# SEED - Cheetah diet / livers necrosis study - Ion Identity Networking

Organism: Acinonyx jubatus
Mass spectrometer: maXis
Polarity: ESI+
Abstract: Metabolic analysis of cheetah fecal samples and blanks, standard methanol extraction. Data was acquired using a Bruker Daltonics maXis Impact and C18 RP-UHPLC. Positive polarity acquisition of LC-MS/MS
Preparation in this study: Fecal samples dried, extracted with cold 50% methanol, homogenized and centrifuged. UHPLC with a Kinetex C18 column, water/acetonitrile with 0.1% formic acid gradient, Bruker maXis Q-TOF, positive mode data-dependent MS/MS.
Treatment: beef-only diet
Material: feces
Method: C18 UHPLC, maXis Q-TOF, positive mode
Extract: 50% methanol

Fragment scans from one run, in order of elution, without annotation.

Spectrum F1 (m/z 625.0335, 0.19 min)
{"mz_array": [477.9885, 540.0063, 622.0289, 623.0315],
 "intensity_array": [5, 11, 100, 18]}

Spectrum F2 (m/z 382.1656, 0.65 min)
{"mz_array": [84.9603, 138.0215, 156.0349, 174.0434, 184.0280, 185.0320, 192.0548, 202.0392, 203.0417, 220.0500, 283.0963, 301.1046],
 "intensity_array": [7, 4, 7, 7, 84, 6, 5, 100, 7, 39, 12, 4]}

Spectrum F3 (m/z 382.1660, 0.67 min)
{"mz_array": [84.9605, 138.0220, 140.0744, 156.0334, 167.0827, 174.0439, 184.0282, 202.0387, 220.0503, 232.1407, 273.1158, 283.0981],
 "intensity_array": [12, 6, 5, 11, 5, 12, 77, 100, 32, 6, 5, 22]}

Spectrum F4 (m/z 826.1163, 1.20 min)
{"mz_array": [188.0705, 189.0749, 205.0966, 622.0286, 623.0307, 624.0255],
 "intensity_array": [34, 4, 13, 100, 17, 5]}

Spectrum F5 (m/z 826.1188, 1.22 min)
{"mz_array": [188.0703, 189.0751, 205.0975, 622.0298, 623.0328],
 "intensity_array": [40, 5, 13, 100, 14]}

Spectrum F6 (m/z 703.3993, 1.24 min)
{"mz_array": [159.0744, 185.1630, 213.1615, 230.1132, 262.1392, 282.1828, 300.1922, 333.1818, 345.1369, 491.2441, 602.0192, 644.0054, 685.9752, 703.3988],
 "intensity_array": [16, 10, 14, 11, 18, 8, 9, 13, 9, 32, 15, 35, 13, 100]}

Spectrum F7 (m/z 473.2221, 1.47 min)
{"mz_array": [116.0705, 159.0763, 173.0942, 195.0770, 196.0821, 213.0862, 215.1419, 223.0714, 224.0752, 260.1382, 294.1444, 312.1507, 322.1384, 323.1352],
 "intensity_array": [12, 4, 5, 32, 6, 4, 5, 100, 8, 4, 7, 5, 7, 5]}

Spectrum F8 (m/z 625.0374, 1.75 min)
{"mz_array": [477.9903, 540.0063, 622.0289, 623.0324],
 "intensity_array": [4, 11, 100, 17]}

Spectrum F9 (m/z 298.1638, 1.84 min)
{"mz_array": [70.0657, 74.0612, 110.0706, 116.0720, 138.0634, 141.1037, 143.1173, 166.0634, 169.0965, 171.1107, 189.1176, 227.1178, 237.1362, 290.1541],
 "intensity_array": [16, 10, 100, 4, 6, 24, 4, 9, 16, 6, 6, 25, 6, 5]}

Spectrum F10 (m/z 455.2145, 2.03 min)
{"mz_array": [116.0704, 120.0460, 122.0575, 161.0707, 166.0497, 195.0769, 196.0809, 213.0895, 223.0714, 224.0724, 232.1457, 294.1408, 322.1381],
 "intensity_array": [11, 6, 4, 4, 5, 76, 6, 5, 100, 20, 6, 10, 9]}

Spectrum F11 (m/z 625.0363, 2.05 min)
{"mz_array": [477.9903, 540.0054, 622.0285, 623.0316],
 "intensity_array": [4, 11, 100, 19]}

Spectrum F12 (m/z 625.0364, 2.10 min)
{"mz_array": [477.9894, 540.0064, 622.0287, 623.0320],
 "intensity_array": [4, 12, 100, 19]}

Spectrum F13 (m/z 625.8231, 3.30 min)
{"mz_array": [173.1290, 477.9917, 540.0058, 541.0096, 622.0297, 623.0312, 624.0342],
 "intensity_array": [9, 4, 7, 9, 47, 100, 19]}

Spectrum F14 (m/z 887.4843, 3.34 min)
{"mz_array": [230.1134, 258.1090, 286.1419, 301.1519, 357.1786, 371.1931, 418.2317, 442.2676, 470.2627, 553.2993, 571.3062, 700.3752, 770.4086, 887.4785],
 "intensity_array": [47, 24, 42, 28, 50, 36, 41, 27, 56, 26, 25, 24, 49, 100]}

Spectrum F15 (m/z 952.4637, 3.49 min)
{"mz_array": [136.0794, 173.0972, 189.0885, 277.1190, 387.1931, 390.2045, 405.1990, 459.2315, 477.2321, 530.2641, 548.2679, 563.2634, 622.0262, 952.4637],
 "intensity_array": [5, 5, 14, 14, 5, 6, 11, 12, 11, 6, 5, 9, 5, 100]}

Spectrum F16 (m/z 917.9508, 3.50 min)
{"mz_array": [86.0975, 129.1029, 166.0620, 173.0912, 187.1069, 189.0880, 235.1213, 237.1251, 265.1194, 266.1174, 711.8597, 712.3577, 712.8606, 917.9522],
 "intensity_array": [14, 17, 20, 42, 18, 36, 21, 36, 21, 19, 30, 34, 18, 100]}

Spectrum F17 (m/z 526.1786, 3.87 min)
{"mz_array": [369.1719, 387.1823, 405.1973, 423.2010, 467.1440, 485.1515, 486.1555, 487.1537, 503.1630, 504.1649, 505.1620, 521.1723],
 "intensity_array": [6, 9, 9, 5, 4, 40, 11, 5, 100, 24, 8, 7]}

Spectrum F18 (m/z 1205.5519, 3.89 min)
{"mz_array": [120.0826, 423.2011, 492.2269, 510.2353, 639.2805, 657.2968, 696.3304, 783.3577, 829.3577, 942.4323, 943.4317, 1029.4655, 1030.4720, 1205.5436],
 "intensity_array": [11, 13, 17, 14, 15, 9, 10, 18, 19, 24, 10, 17, 9, 100]}

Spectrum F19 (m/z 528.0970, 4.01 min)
{"mz_array": [255.0662, 256.0691, 274.0390, 277.0473, 278.0490, 283.0441, 293.0118, 295.0553, 311.0221, 329.0348],
 "intensity_array": [22, 5, 34, 100, 11, 34, 5, 5, 4, 10]}

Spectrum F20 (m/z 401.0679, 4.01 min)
{"mz_array": [199.0748, 255.0659, 256.0681, 274.0387, 283.0453, 293.0146, 294.0161, 311.0226, 312.0241, 329.0344, 330.0350, 347.0438],
 "intensity_array": [6, 100, 17, 38, 16, 21, 7, 32, 7, 47, 8, 4]}

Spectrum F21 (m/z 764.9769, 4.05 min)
{"mz_array": [86.0959, 87.1012, 183.1511, 199.1803, 227.1765, 229.1549, 230.1590, 329.1785, 340.2030, 341.1991, 439.2950, 536.3262, 555.3465, 746.4567],
 "intensity_array": [9, 4, 9, 24, 32, 100, 18, 10, 11, 7, 7, 10, 8, 9]}

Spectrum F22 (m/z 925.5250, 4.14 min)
{"mz_array": [159.0939, 230.1170, 307.0565, 342.1756, 372.2098, 441.2569, 471.2409, 542.3143, 710.3449, 898.5339, 907.5037, 922.0129, 923.0247, 925.5258],
 "intensity_array": [12, 4, 12, 5, 11, 5, 5, 4, 5, 7, 5, 73, 17, 100]}

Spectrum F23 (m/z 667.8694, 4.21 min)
{"mz_array": [70.0651, 169.1349, 183.1491, 211.1465, 212.1449, 229.1553, 230.1580, 388.1446, 425.2727, 622.0290, 623.0322],
 "intensity_array": [11, 9, 7, 9, 4, 100, 16, 4, 6, 46, 7]}

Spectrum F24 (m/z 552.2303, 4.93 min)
{"mz_array": [147.1181, 395.2268, 396.2295, 397.2359, 413.2375, 414.2398, 431.2463, 432.2507, 493.1935, 494.1979, 495.1959, 511.2049, 512.2076, 529.2142],
 "intensity_array": [6, 85, 21, 8, 100, 32, 45, 11, 95, 31, 13, 81, 20, 8]}

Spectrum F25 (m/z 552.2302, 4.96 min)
{"mz_array": [393.2139, 395.2250, 396.2284, 411.2161, 413.2369, 414.2401, 431.2468, 445.2245, 493.1920, 494.1916, 495.1932, 509.1831, 511.2035, 512.2057],
 "intensity_array": [12, 66, 21, 18, 100, 21, 27, 9, 60, 25, 11, 7, 58, 17]}

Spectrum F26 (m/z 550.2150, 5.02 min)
{"mz_array": [411.2213, 412.2265, 429.2317, 430.2344, 447.2436, 448.2469, 509.1874, 510.1919, 511.1852, 527.1990, 528.2014, 529.2006, 545.2051, 546.2152],
 "intensity_array": [24, 8, 36, 11, 82, 19, 48, 15, 5, 100, 29, 9, 38, 14]}

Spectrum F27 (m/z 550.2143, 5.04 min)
{"mz_array": [411.2182, 412.2231, 429.2320, 430.2393, 447.2430, 448.2463, 509.1913, 510.1940, 511.1908, 527.1986, 528.2037, 529.1985, 545.2081, 547.2169],
 "intensity_array": [24, 9, 37, 6, 86, 20, 49, 10, 6, 100, 21, 13, 30, 6]}

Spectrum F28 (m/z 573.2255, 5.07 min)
{"mz_array": [166.0855, 283.0592, 284.0609, 448.1408, 449.1462, 450.1420],
 "intensity_array": [25, 16, 6, 100, 31, 6]}

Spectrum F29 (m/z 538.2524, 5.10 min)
{"mz_array": [182.0805, 273.1821, 463.2448, 492.7420, 502.2307, 503.2336, 505.2263, 520.2403, 521.2477, 522.2377, 538.2512],
 "intensity_array": [1, 1, 1, 1, 9, 4, 2, 17, 7, 2, 100]}

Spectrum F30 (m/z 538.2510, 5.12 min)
{"mz_array": [271.2080, 502.2276, 503.2243, 520.2427, 521.2401, 538.2504],
 "intensity_array": [3, 9, 4, 24, 10, 100]}

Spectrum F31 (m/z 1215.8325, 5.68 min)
{"mz_array": [431.2449, 805.5307, 806.5345, 823.5392, 824.5433, 825.5463, 841.5515, 842.5522, 1215.8320],
 "intensity_array": [4, 9, 4, 100, 51, 16, 26, 13, 12]}

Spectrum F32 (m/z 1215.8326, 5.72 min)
{"mz_array": [435.2493, 819.5110, 820.5122, 821.5238, 822.5275, 823.5382, 824.5430, 825.5377],
 "intensity_array": [6, 11, 11, 100, 53, 96, 45, 16]}

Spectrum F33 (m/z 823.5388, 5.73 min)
{"mz_array": [429.2380, 430.2415, 431.2454, 435.2473, 447.2443, 449.2570, 465.2510, 624.3719, 624.8743, 625.3755, 805.5220, 820.5121, 821.5228, 823.5350],
 "intensity_array": [18, 9, 8, 30, 12, 10, 19, 17, 24, 13, 14, 11, 100, 61]}

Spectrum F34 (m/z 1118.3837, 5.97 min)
{"mz_array": [497.3623, 498.3643, 644.0125, 645.0166],
 "intensity_array": [69, 23, 100, 11]}

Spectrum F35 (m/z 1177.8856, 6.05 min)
{"mz_array": [339.2690, 357.2795, 358.2829, 375.2899, 376.2932, 785.5926, 786.5960],
 "intensity_array": [6, 100, 26, 21, 6, 20, 11]}

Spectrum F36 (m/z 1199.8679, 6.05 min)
{"mz_array": [415.2828, 416.2863, 417.2892, 433.2932, 807.5747, 808.5776],
 "intensity_array": [100, 26, 4, 14, 20, 11]}

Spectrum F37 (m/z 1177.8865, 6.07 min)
{"mz_array": [339.2690, 357.2797, 358.2829, 359.2859, 375.2899, 376.2933, 767.5823, 785.5926, 786.5961],
 "intensity_array": [12, 100, 49, 6, 33, 9, 5, 25, 14]}

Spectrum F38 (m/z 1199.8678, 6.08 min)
{"mz_array": [415.2829, 416.2863, 417.2894, 433.2933, 807.5746, 808.5784],
 "intensity_array": [100, 26, 4, 15, 19, 10]}

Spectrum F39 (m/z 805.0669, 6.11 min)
{"mz_array": [357.2798, 358.2833, 413.2666, 414.2701, 415.2826, 416.2861, 433.2937, 608.4180],
 "intensity_array": [26, 7, 32, 9, 100, 20, 15, 4]}

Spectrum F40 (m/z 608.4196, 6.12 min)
{"mz_array": [165.0913, 275.1978, 357.2798, 358.2838, 359.2916, 402.2553, 411.2673, 429.2326, 431.2468, 432.2538, 433.2472, 447.2442, 449.2566, 467.2661],
 "intensity_array": [5, 6, 100, 19, 5, 8, 6, 14, 19, 8, 5, 21, 29, 12]}

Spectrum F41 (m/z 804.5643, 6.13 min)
{"mz_array": [357.2816, 413.2664, 414.2679, 415.2823, 416.2856, 433.2899],
 "intensity_array": [16, 42, 11, 100, 24, 13]}

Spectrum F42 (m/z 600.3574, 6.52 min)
{"mz_array": [559.3295, 560.3331, 577.3414, 578.3447, 579.3489, 595.3535, 596.3571],
 "intensity_array": [24, 9, 100, 31, 10, 45, 12]}

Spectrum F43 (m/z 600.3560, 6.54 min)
{"mz_array": [498.3601, 559.3292, 560.3299, 577.2714, 577.3405, 578.3447, 579.3494, 580.3405, 595.3551, 596.3608],
 "intensity_array": [5, 20, 14, 5, 100, 41, 10, 4, 36, 12]}

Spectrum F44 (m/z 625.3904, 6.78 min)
{"mz_array": [477.9893, 540.0065, 558.0168, 622.0289, 623.0322],
 "intensity_array": [5, 12, 4, 100, 26]}

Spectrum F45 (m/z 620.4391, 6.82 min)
{"mz_array": [289.9420, 331.9550, 351.9618, 393.9717, 413.9775, 415.9727, 455.9892, 457.9854, 475.9951, 477.9892, 478.9889, 540.0065, 541.0089, 558.0161],
 "intensity_array": [6, 9, 8, 22, 13, 14, 17, 6, 22, 39, 5, 100, 11, 28]}

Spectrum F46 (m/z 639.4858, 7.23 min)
{"mz_array": [321.2097, 339.2216, 340.2261, 357.2321, 358.2345, 375.2418, 376.2461, 639.4861],
 "intensity_array": [16, 88, 14, 100, 21, 46, 10, 30]}

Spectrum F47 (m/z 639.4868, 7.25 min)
{"mz_array": [283.2714, 321.2134, 339.2206, 340.2233, 345.2441, 357.2329, 358.2336, 375.2428, 376.2411, 602.0230, 639.4852],
 "intensity_array": [5, 18, 83, 19, 4, 100, 23, 55, 13, 5, 29]}

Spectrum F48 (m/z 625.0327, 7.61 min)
{"mz_array": [540.0068, 622.0287, 623.0313],
 "intensity_array": [12, 100, 18]}

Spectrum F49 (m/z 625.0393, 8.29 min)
{"mz_array": [477.9901, 540.0068, 558.0176, 622.0292, 623.0325],
 "intensity_array": [4, 12, 4, 100, 18]}

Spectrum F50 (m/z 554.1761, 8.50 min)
{"mz_array": [199.1323, 223.0627, 225.0438, 281.0508, 285.0098, 299.0615, 311.2970, 355.0701, 356.0706, 357.0648, 371.0997, 550.6267, 551.6362, 552.6366],
 "intensity_array": [19, 37, 24, 19, 32, 55, 28, 53, 26, 15, 14, 31, 100, 13]}

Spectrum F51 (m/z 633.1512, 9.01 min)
{"mz_array": [223.0653, 224.0633, 225.0609, 281.0563, 283.2640, 286.0152, 301.0592, 311.3022, 355.0639, 356.0719, 357.0705, 358.0692, 631.5891, 633.1500],
 "intensity_array": [5, 5, 5, 7, 7, 5, 6, 5, 6, 7, 14, 5, 5, 100]}

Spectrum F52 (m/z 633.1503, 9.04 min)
{"mz_array": [73.0474, 223.0639, 224.0644, 225.0596, 285.0082, 286.0095, 287.0085, 299.0665, 301.0607, 355.0682, 356.0743, 357.0670, 358.0674, 633.1503],
 "intensity_array": [3, 5, 3, 3, 2, 2, 4, 3, 4, 7, 5, 9, 3, 100]}

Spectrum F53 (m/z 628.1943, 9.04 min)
{"mz_array": [223.0632, 224.0650, 225.0440, 266.9997, 281.0520, 285.0098, 286.0090, 299.0623, 341.0186, 355.0699, 356.0702, 357.0683, 359.0294, 371.1008],
 "intensity_array": [52, 9, 20, 16, 15, 34, 8, 36, 16, 100, 33, 17, 17, 16]}

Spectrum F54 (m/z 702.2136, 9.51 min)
{"mz_array": [223.0647, 225.0448, 281.0520, 285.0117, 299.0620, 341.0181, 355.0704, 356.0708, 357.0667, 359.0271, 360.0292, 371.1001, 429.0904, 445.1215],
 "intensity_array": [45, 14, 14, 26, 46, 24, 100, 40, 18, 42, 14, 26, 25, 11]}

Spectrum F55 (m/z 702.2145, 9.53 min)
{"mz_array": [223.0637, 225.0446, 281.0525, 285.0079, 299.0618, 300.0625, 341.0169, 355.0705, 356.0697, 357.0666, 359.0278, 360.0270, 371.1013, 429.0890],
 "intensity_array": [42, 15, 21, 25, 38, 15, 27, 100, 26, 27, 37, 17, 33, 23]}

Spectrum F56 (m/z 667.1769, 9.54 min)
{"mz_array": [149.0470, 167.0564, 225.0414, 239.0953, 311.2956, 312.2975, 341.0173, 342.0193, 355.0706, 356.0701, 359.0304, 360.0307, 429.0844, 430.0860],
 "intensity_array": [18, 26, 24, 18, 100, 19, 36, 15, 29, 21, 68, 16, 23, 17]}

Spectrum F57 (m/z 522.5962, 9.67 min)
{"mz_array": [522.5963],
 "intensity_array": [100]}

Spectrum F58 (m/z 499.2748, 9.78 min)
{"mz_array": [162.9074, 284.8134, 329.1741, 497.3796, 499.2751],
 "intensity_array": [9, 5, 6, 9, 100]}

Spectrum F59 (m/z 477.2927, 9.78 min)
{"mz_array": [80.9501, 82.9442, 91.0548, 137.0094, 147.1188, 177.0109, 253.0434, 254.0448, 271.0509, 309.1036, 310.1114, 365.1687, 421.2342, 461.2603],
 "intensity_array": [5, 7, 6, 5, 13, 5, 100, 13, 6, 52, 9, 30, 6, 8]}

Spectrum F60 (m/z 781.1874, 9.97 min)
{"mz_array": [223.0620, 299.0624, 300.0634, 301.0590, 355.0712, 356.0709, 357.0694, 358.0682, 359.0280, 371.0983, 372.1015, 373.1017, 431.0905, 781.1874],
 "intensity_array": [5, 6, 4, 5, 14, 11, 12, 4, 5, 4, 4, 4, 4, 100]}

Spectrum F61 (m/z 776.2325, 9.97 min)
{"mz_array": [223.0646, 281.0524, 285.0105, 297.0820, 299.0626, 300.0631, 341.0187, 355.0704, 356.0704, 357.0686, 359.0289, 371.1005, 372.1009, 429.0882],
 "intensity_array": [35, 18, 19, 10, 40, 10, 12, 100, 33, 22, 30, 33, 11, 22]}

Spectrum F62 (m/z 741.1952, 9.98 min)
{"mz_array": [149.0449, 167.0562, 221.0852, 225.0431, 239.0951, 281.0519, 299.0615, 300.0626, 341.0185, 344.9753, 355.0701, 359.0277, 360.0274, 415.0382],
 "intensity_array": [33, 28, 14, 26, 19, 48, 100, 32, 22, 14, 22, 46, 17, 31]}

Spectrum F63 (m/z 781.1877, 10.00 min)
{"mz_array": [223.0638, 225.0582, 299.0634, 300.0649, 301.0618, 355.0699, 356.0701, 357.0678, 359.0291, 360.0302, 361.0287, 371.1019, 373.0992, 781.1879],
 "intensity_array": [6, 5, 9, 4, 6, 13, 13, 15, 5, 4, 7, 6, 4, 100]}

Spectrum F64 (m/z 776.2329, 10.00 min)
{"mz_array": [223.0641, 281.0508, 285.0110, 299.0629, 300.0641, 341.0201, 355.0702, 356.0724, 357.0699, 359.0269, 360.0275, 371.1013, 372.1036, 429.0894],
 "intensity_array": [33, 17, 20, 38, 11, 14, 100, 31, 20, 34, 10, 30, 10, 21]}

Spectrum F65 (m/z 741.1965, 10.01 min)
{"mz_array": [147.0644, 149.0456, 167.0569, 225.0442, 239.0966, 281.0509, 299.0621, 300.0616, 341.0205, 344.9759, 355.0710, 359.0277, 415.0358, 429.0893],
 "intensity_array": [21, 43, 28, 25, 33, 46, 100, 40, 23, 20, 23, 56, 30, 23]}

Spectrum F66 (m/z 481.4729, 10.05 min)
{"mz_array": [198.1834, 225.2332, 226.2175, 227.2204, 243.2425, 254.2520, 281.2927, 282.2811, 283.2827, 284.2827, 299.3021, 310.3143, 481.4744],
 "intensity_array": [10, 12, 97, 17, 9, 4, 9, 100, 19, 4, 6, 13, 6]}

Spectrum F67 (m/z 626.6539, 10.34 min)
{"mz_array": [394.9722, 456.9903, 477.9964, 478.9910, 541.0078, 542.0120, 559.0219, 623.0321, 624.0338, 625.0358],
 "intensity_array": [4, 4, 6, 7, 14, 7, 5, 100, 89, 13]}

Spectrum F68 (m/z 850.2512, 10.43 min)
{"mz_array": [223.0644, 281.0523, 285.0105, 297.0839, 299.0624, 341.0191, 355.0707, 356.0712, 357.0697, 359.0300, 371.1006, 372.1019, 429.0890, 445.1212],
 "intensity_array": [17, 13, 14, 8, 24, 12, 100, 32, 16, 27, 35, 11, 19, 11]}

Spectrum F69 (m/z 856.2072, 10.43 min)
{"mz_array": [223.0662, 299.0654, 355.0699, 356.0716, 357.0689, 358.0720, 359.0291, 360.0273, 361.0267, 371.1040, 373.0984, 374.0973, 431.0862, 856.2071],
 "intensity_array": [8, 8, 25, 23, 27, 15, 10, 8, 11, 8, 14, 7, 8, 100]}

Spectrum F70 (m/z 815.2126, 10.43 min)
{"mz_array": [149.0443, 167.0555, 221.0842, 225.0445, 239.0951, 281.0522, 285.0096, 299.0625, 341.0179, 355.0700, 356.0718, 357.0693, 359.0321, 415.0350],
 "intensity_array": [17, 13, 20, 14, 36, 21, 20, 45, 11, 100, 33, 23, 15, 13]}

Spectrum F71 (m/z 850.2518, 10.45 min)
{"mz_array": [223.0636, 281.0526, 285.0099, 299.0632, 341.0182, 355.0700, 356.0710, 357.0693, 359.0291, 371.1012, 372.1037, 429.0899, 430.0906, 445.1221],
 "intensity_array": [19, 11, 15, 29, 14, 100, 37, 23, 25, 33, 11, 25, 11, 14]}

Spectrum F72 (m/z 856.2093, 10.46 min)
{"mz_array": [285.0104, 299.0627, 301.0604, 355.0710, 356.0714, 357.0683, 358.0706, 361.0239, 371.0989, 372.0992, 373.1018, 374.1003, 431.0879, 856.2073],
 "intensity_array": [11, 12, 12, 40, 41, 46, 23, 13, 12, 11, 22, 12, 12, 100]}

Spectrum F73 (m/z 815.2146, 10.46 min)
{"mz_array": [149.0458, 167.0546, 221.0841, 225.0452, 239.0945, 281.0507, 285.0077, 299.0618, 355.0701, 356.0685, 357.0698, 359.0323, 415.0349, 429.0894],
 "intensity_array": [19, 11, 19, 18, 39, 30, 34, 47, 100, 28, 14, 18, 19, 14]}

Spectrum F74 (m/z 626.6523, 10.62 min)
{"mz_array": [190.9012, 394.9760, 456.9868, 477.9936, 478.9965, 540.0096, 541.0087, 542.0121, 559.0156, 622.0281, 623.0312, 624.0351, 625.0385],
 "intensity_array": [4, 5, 5, 6, 5, 5, 15, 7, 6, 6, 100, 77, 9]}

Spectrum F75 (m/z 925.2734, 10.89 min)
{"mz_array": [223.0650, 285.0120, 299.0628, 341.0173, 355.0706, 356.0703, 357.0687, 359.0275, 371.1017, 372.1011, 429.0894, 430.0900, 431.0904, 445.1234],
 "intensity_array": [17, 13, 22, 16, 100, 37, 23, 35, 50, 15, 42, 17, 13, 16]}

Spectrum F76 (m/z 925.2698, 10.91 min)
{"mz_array": [223.0640, 285.0110, 299.0633, 341.0192, 355.0704, 356.0712, 357.0670, 359.0291, 371.1018, 372.1026, 373.0959, 429.0903, 430.0890, 445.1184],
 "intensity_array": [20, 15, 27, 14, 100, 35, 23, 30, 37, 14, 12, 36, 13, 15]}

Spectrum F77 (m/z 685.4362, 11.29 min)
{"mz_array": [685.4362],
 "intensity_array": [100]}

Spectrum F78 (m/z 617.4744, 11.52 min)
{"mz_array": [331.9557, 393.9673, 413.9751, 475.9963, 477.9889, 540.0096, 558.0180, 559.5174, 560.5201, 561.5267, 615.5858],
 "intensity_array": [6, 7, 8, 14, 15, 25, 14, 100, 35, 8, 7]}

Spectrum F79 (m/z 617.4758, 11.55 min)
{"mz_array": [331.9554, 351.9578, 393.9720, 413.9776, 415.9714, 455.9850, 475.9929, 477.9892, 540.0046, 558.0189, 559.5183, 560.5229, 615.5786],
 "intensity_array": [7, 7, 11, 8, 10, 8, 12, 19, 45, 13, 100, 39, 6]}
